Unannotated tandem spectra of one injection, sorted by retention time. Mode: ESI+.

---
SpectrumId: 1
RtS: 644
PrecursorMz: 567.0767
mass: [158.961, 159.967, 162.938, 226.951, 294.938, 341.204, 362.924, 363.934, 430.914, 431.825, 431.935, 453.375, 496.393, 498.895, 532.343, 533.338, 537.608, 564.607, 564.876, 565.226, 565.408, 565.440]
h: [23, 6, 6, 100, 35, 10, 91, 9, 38, 7, 7, 10, 6, 8, 7, 7, 6, 9, 6, 6, 9, 8]

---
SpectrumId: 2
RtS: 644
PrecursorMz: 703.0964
mass: [157.992, 158.961, 226.871, 226.950, 264.134, 294.932, 297.183, 362.925, 403.852, 430.912, 431.912, 442.873, 498.894, 508.566, 566.884, 641.548, 655.431, 670.470, 699.405, 699.950, 700.417, 701.465]
h: [9, 37, 9, 64, 9, 14, 10, 19, 11, 100, 14, 9, 15, 10, 15, 9, 13, 10, 11, 10, 13, 22]

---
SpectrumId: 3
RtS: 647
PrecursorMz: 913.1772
mass: [158.964, 165.122, 203.032, 226.949, 294.934, 362.926, 363.934, 371.194, 422.335, 430.911, 441.292, 442.866, 480.565, 492.543, 494.564, 495.569, 605.905, 781.598, 885.560, 910.505, 910.643, 911.607]
h: [16, 10, 8, 11, 8, 18, 8, 8, 8, 11, 13, 8, 12, 11, 100, 54, 8, 8, 8, 9, 15, 12]

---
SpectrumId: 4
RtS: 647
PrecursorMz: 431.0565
mass: [90.979, 128.065, 158.963, 159.897, 184.889, 224.942, 226.207, 226.951, 227.954, 230.162, 243.954, 252.876, 289.146, 294.936, 300.175, 308.985, 320.859, 356.663, 362.926, 425.367, 428.227, 429.309]
h: [2, 3, 20, 2, 5, 2, 2, 100, 6, 2, 2, 5, 2, 4, 2, 2, 4, 3, 6, 3, 2, 5]

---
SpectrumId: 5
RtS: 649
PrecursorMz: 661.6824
mass: [158.959, 184.883, 185.132, 227.132, 252.873, 270.239, 298.921, 311.294, 346.791, 362.932, 383.127, 430.914, 456.839, 557.311, 593.409, 618.394, 620.732, 628.944, 658.411, 659.417, 659.467, 659.586]
h: [49, 35, 39, 38, 100, 51, 35, 41, 54, 39, 38, 55, 68, 37, 36, 36, 38, 36, 37, 47, 39, 71]

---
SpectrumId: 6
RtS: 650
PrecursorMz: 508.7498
mass: [135.053, 158.963, 184.894, 199.089, 211.941, 256.264, 301.172, 306.168, 306.890, 307.901, 362.936, 429.026, 430.697, 439.149, 440.165, 441.296, 442.290, 450.321, 464.248, 475.323, 483.812, 506.268]
h: [28, 31, 32, 29, 25, 25, 25, 33, 44, 29, 27, 26, 28, 38, 28, 100, 38, 29, 26, 31, 36, 58]

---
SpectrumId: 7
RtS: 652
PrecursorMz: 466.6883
mass: [219.095, 226.946, 242.285, 258.895, 265.954, 270.237, 294.936, 329.200, 334.820, 352.806, 389.863, 424.454, 427.288, 452.172, 464.273]
h: [46, 42, 58, 44, 34, 100, 40, 35, 36, 85, 43, 37, 38, 40, 48]

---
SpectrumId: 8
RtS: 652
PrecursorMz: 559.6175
mass: [109.087, 112.050, 158.959, 199.145, 226.956, 308.908, 320.158, 333.162, 334.169, 352.899, 362.913, 420.270, 433.285, 473.788, 492.388, 493.386, 494.384, 498.936, 516.507, 521.467, 550.403, 556.339]
h: [46, 37, 42, 39, 57, 38, 33, 42, 41, 38, 35, 44, 36, 52, 60, 100, 54, 52, 34, 47, 37, 42]

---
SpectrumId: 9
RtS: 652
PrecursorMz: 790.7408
mass: [158.965, 242.083, 337.067, 361.152, 386.190, 388.845, 430.903, 447.268, 452.275, 458.243, 460.345, 461.251, 488.247, 490.257, 657.425, 660.418, 719.484, 720.514, 769.515, 773.533, 787.506, 788.481]
h: [34, 31, 35, 30, 35, 33, 30, 29, 29, 33, 31, 33, 100, 78, 30, 30, 38, 30, 32, 32, 49, 32]

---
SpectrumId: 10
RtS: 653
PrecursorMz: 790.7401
mass: [158.967, 226.948, 227.963, 243.947, 252.847, 252.879, 307.940, 343.214, 359.242, 388.844, 428.898, 430.910, 432.284, 488.246, 492.309, 596.822, 626.237, 634.751, 715.832, 723.038, 727.990, 787.503]
h: [34, 68, 31, 33, 31, 32, 33, 34, 32, 36, 36, 100, 31, 47, 40, 39, 32, 37, 46, 32, 33, 54]

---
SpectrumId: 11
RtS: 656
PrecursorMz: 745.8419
mass: [59.915, 133.062, 174.787, 196.232, 226.950, 251.159, 370.944, 391.251, 421.185, 429.685, 430.906, 472.897, 493.360, 495.436, 540.884, 540.927, 613.510, 709.380, 710.395, 742.464, 742.507, 743.481]
h: [40, 45, 39, 39, 90, 82, 43, 44, 43, 45, 46, 46, 45, 48, 60, 61, 47, 100, 45, 44, 47, 59]

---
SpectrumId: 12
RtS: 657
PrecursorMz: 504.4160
mass: [200.949, 219.906, 230.926, 252.876, 256.295, 270.321, 284.300, 291.159, 297.979, 301.182, 305.156, 310.827, 320.861, 321.869, 371.171, 371.285, 424.270, 439.154, 444.243, 485.340, 501.353, 504.422]
h: [39, 46, 70, 46, 70, 42, 48, 42, 43, 40, 38, 44, 100, 59, 43, 48, 49, 41, 39, 40, 96, 38]

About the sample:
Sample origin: Cyanobacteria
Mass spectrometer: maXis
Preparation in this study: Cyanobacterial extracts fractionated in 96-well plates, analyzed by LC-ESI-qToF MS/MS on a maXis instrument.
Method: LC-ESI-qToF MS/MS, maXis
Dataset: Cyanobacteria
